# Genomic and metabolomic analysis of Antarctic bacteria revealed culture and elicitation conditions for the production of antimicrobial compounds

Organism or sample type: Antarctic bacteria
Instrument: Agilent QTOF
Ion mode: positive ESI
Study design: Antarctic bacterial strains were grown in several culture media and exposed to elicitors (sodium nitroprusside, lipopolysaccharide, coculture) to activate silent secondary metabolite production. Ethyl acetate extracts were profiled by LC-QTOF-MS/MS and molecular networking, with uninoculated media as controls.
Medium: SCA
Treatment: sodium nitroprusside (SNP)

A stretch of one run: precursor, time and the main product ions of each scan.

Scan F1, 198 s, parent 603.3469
HIGH [over 30%]: 603.3553. LOW [up to 10%]: 599.4695, 561.4532.

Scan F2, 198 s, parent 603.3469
HIGH [over 30%]: 603.3521. LOW [up to 10%]: 519.5071.

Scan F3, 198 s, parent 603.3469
HIGH [over 30%]: 603.3523. MID [10 to 30%]: 207.0272, 95.0904, 52.9105. LOW [up to 10%]: 112.0891.

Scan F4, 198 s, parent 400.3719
HIGH [over 30%]: 311.2910. MID [10 to 30%]: 312.2944. LOW [up to 10%]: 109.0306, 97.0356.

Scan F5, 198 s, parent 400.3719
HIGH [over 30%]: 312.2943, 311.2950. LOW [up to 10%]: 72.0786, 70.0728.

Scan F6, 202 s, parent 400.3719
HIGH [over 30%]: 400.3766. MID [10 to 30%]: 311.2918. LOW [up to 10%]: 312.3099, 312.2857, 258.2485, 207.1422, 143.1406, 139.1052, 129.9865, 71.0833.

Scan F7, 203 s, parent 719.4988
HIGH [over 30%]: 719.5054. MID [10 to 30%]: 435.2312. LOW [up to 10%]: 717.0585, 715.3643, 714.9667, 453.2475, 453.2263, 447.9010, 436.2361, 175.1391.

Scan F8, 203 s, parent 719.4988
HIGH [over 30%]: 719.5038, 435.2326. MID [10 to 30%]: 436.2342. LOW [up to 10%]: 437.2415, 414.2562, 327.7556, 193.1200, 117.0882.

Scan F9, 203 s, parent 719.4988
HIGH [over 30%]: 436.2377, 435.2337. LOW [up to 10%]: 453.2445, 437.2374.

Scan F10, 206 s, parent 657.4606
HIGH [over 30%]: 582.8910, 496.4403, 318.1711, 202.1170. MID [10 to 30%]: 602.1479, 373.1959, 354.8137, 317.1832, 62.8969. LOW [up to 10%]: 582.9880.

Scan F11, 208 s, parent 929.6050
HIGH [over 30%]: 929.6165. LOW [up to 10%]: 927.9518, 925.1343, 923.6652, 923.2345, 767.5534, 701.3899, 644.3922, 413.2590.

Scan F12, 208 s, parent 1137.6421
HIGH [over 30%]: 1137.6570. MID [10 to 30%]: 101.0935. LOW [up to 10%]: 1130.9102, 1070.8221, 1070.4800, 1014.2452, 971.7141, 969.8461, 752.5427, 615.5637, 233.1726.

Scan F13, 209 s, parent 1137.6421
HIGH [over 30%]: 1106.8628, 1072.6106, 1025.5392, 971.7129, 596.1818, 251.1528, 97.0977. MID [10 to 30%]: 1133.4419, 1132.0500, 1092.5885, 955.6306, 947.2248, 925.1466, 831.0779, 371.0973, 349.2603, 87.0408. LOW [up to 10%]: 1005.6193.

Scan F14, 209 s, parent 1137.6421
HIGH [over 30%]: 1137.6572. MID [10 to 30%]: 727.4774, 515.8812, 431.0774, 89.0574, 87.0451. LOW [up to 10%]: 1133.4937, 1130.6311, 1130.3329, 1124.9399, 1018.4233, 953.6221, 933.6080, 801.6588, 753.5287, 750.0146, 715.4358, 484.2971, 466.3198, 390.1488, 242.2941, 117.0886.

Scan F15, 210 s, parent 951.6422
HIGH [over 30%]: 696.4131, 695.4116. MID [10 to 30%]: 951.6476. LOW [up to 10%]: 697.4232.

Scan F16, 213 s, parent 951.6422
HIGH [over 30%]: 951.6508. LOW [up to 10%]: 948.7896, 946.2777, 946.2149, 945.9055, 883.7437, 865.3134, 760.9499, 695.9293, 695.4045, 567.1857, 486.2847, 454.1308, 411.2890, 208.1298.

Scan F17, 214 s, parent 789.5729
HIGH [over 30%]: 789.5799. LOW [up to 10%]: 787.5173, 757.0156, 654.9465, 576.4213, 569.3879, 531.3854, 521.3757, 491.3297, 475.2571, 445.1169, 355.2049, 331.2804, 154.0568.

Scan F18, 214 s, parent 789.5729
HIGH [over 30%]: 789.5808. MID [10 to 30%]: 59.0468. LOW [up to 10%]: 784.9729, 713.4901, 703.4836, 677.4356, 661.4365, 603.5477, 569.3752, 555.4302, 536.3326, 534.5564, 506.5373, 483.2960, 466.3149, 446.1193, 445.1222, 443.7813, 429.0902, 410.8686, 337.2418, 314.2668, 298.0894, 280.2003, 216.1703, 215.1545, 168.1269, 157.1190, 154.0782, 141.1598, 117.0881, 88.0487, 87.0452, 85.0967.

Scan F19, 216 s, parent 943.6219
HIGH [over 30%]: 943.6351. LOW [up to 10%]: 937.8719, 937.0710, 852.5072, 846.6102.

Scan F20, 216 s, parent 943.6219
HIGH [over 30%]: 943.6326. LOW [up to 10%]: 683.5621.

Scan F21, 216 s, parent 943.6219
HIGH [over 30%]: 943.6324. LOW [up to 10%]: 938.1790, 782.5738, 781.6153, 781.5749, 715.3876, 661.2810, 660.4886, 559.2753, 471.3269, 408.1952, 390.2505, 361.2578, 284.2615.

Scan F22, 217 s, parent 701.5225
HIGH [over 30%]: 701.5274. LOW [up to 10%]: 698.0863, 686.5742, 657.5867, 646.3644, 645.3806, 645.3375, 636.5491, 428.2773, 133.0845.

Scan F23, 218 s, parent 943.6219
HIGH [over 30%]: 943.6331. LOW [up to 10%]: 917.5778, 801.4315, 311.2891, 71.0856.

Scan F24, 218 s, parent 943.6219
HIGH [over 30%]: 943.6313. LOW [up to 10%]: 938.7726, 938.2971, 926.2773, 912.8719, 909.6245, 782.6114, 759.5607, 758.6151, 701.5052, 354.3256, 311.2903, 247.2115, 148.9380, 132.1007.

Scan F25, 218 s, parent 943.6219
HIGH [over 30%]: 943.6327. MID [10 to 30%]: 312.2948, 311.2944. LOW [up to 10%]: 940.1231, 804.8116, 794.5151, 781.5772, 741.5945, 688.5355, 599.3336, 511.3115, 341.1864, 314.3233, 212.1358, 191.1032, 177.0590, 167.1029, 147.0787, 133.0847, 123.1133, 89.0625, 85.0985, 71.0863.

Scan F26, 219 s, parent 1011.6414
HIGH [over 30%]: 965.6122, 944.6264, 943.6267. MID [10 to 30%]: 967.6034, 966.6044, 945.6382, 727.4066. LOW [up to 10%]: 960.6491, 946.6410, 944.8107, 735.7699, 688.5219, 555.3257, 435.3212, 388.1289, 316.1953, 313.7223, 258.1623, 255.1476, 175.1327.

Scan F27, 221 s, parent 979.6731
HIGH [over 30%]: 979.6824. LOW [up to 10%]: 974.9231, 891.5063, 887.5565, 844.9187, 698.3996, 697.3909, 696.4105, 695.4048, 694.3869, 646.0847, 640.3425, 420.2207.

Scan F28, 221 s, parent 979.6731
HIGH [over 30%]: 979.6792. MID [10 to 30%]: 695.4123. LOW [up to 10%]: 976.7297, 973.7224, 972.1708, 968.4763, 915.6077, 845.1398, 713.4221, 697.4181, 697.1122, 696.4105, 401.2324, 375.1839, 221.1308, 221.0891, 213.1096.

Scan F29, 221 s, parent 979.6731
HIGH [over 30%]: 696.4117, 695.4100. MID [10 to 30%]: 979.6749, 697.4141. LOW [up to 10%]: 713.4156.

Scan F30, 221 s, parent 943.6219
HIGH [over 30%]: 943.6300. LOW [up to 10%]: 938.0729, 937.8516, 877.7352, 781.5952, 766.5513, 85.0972.

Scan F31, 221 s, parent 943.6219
HIGH [over 30%]: 943.6334. LOW [up to 10%]: 900.5311, 845.6709, 781.5778, 769.4623, 760.0356, 738.4186, 689.5396, 604.4567, 509.3568, 463.2574, 343.2635, 312.2938, 311.2916, 298.3474, 67.0146.

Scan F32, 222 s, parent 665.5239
HIGH [over 30%]: 665.5304. LOW [up to 10%]: 552.0750, 518.0018, 412.2726, 398.3162, 398.2735, 358.2397, 160.0385, 138.0619, 106.1066, 85.0692.

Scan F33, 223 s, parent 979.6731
HIGH [over 30%]: 979.6800. LOW [up to 10%]: 975.3134, 713.4131, 695.4092, 687.3622, 474.5242, 360.2370.

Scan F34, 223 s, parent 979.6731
HIGH [over 30%]: 979.6854. MID [10 to 30%]: 695.4071. LOW [up to 10%]: 977.8728, 977.3752, 975.7112, 974.7296, 915.5781, 714.4213, 696.4106, 549.3485, 445.1011, 433.8052.

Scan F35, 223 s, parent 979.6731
HIGH [over 30%]: 696.4163, 695.4103. MID [10 to 30%]: 979.6872. LOW [up to 10%]: 698.4443, 697.8185, 697.4232, 694.3795, 291.2178.

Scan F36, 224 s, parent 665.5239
HIGH [over 30%]: 665.5333. LOW [up to 10%]: 651.5696, 610.3990, 609.4838, 609.3943, 608.3968, 555.3333, 553.3325, 552.3224, 497.2806, 496.2632, 398.3017, 384.1391, 380.2384, 361.2291, 311.1996, 301.7137, 203.1325, 168.9617, 57.0322.

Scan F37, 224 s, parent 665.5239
HIGH [over 30%]: 665.5316. MID [10 to 30%]: 609.3946. LOW [up to 10%]: 662.5967, 648.5866, 611.3951, 610.4131, 610.3913, 608.3853, 579.5309, 554.3412, 553.8766, 553.5823, 553.3330, 552.7122, 552.3331, 551.3074, 516.8464, 498.2608, 497.2679, 496.2628, 441.2151, 407.1622, 385.1555, 375.1998, 317.1544, 316.2152, 298.2692, 283.2595, 151.8623, 139.1112.

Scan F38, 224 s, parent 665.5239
HIGH [over 30%]: 665.5319, 497.2739. MID [10 to 30%]: 553.3284, 496.2689, 441.2068, 440.2028. LOW [up to 10%]: 609.3896, 498.2784, 495.2608, 439.2026, 385.1448, 384.1511, 383.1234, 329.0835, 328.0737, 326.2628, 311.2957, 283.2672, 160.0312, 85.0982, 75.0471, 59.0499, 58.0720, 57.0720, 55.0145.

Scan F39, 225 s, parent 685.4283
HIGH [over 30%]: 685.4382. LOW [up to 10%]: 685.8191.

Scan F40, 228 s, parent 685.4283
HIGH [over 30%]: 685.4386. LOW [up to 10%]: 685.7537.
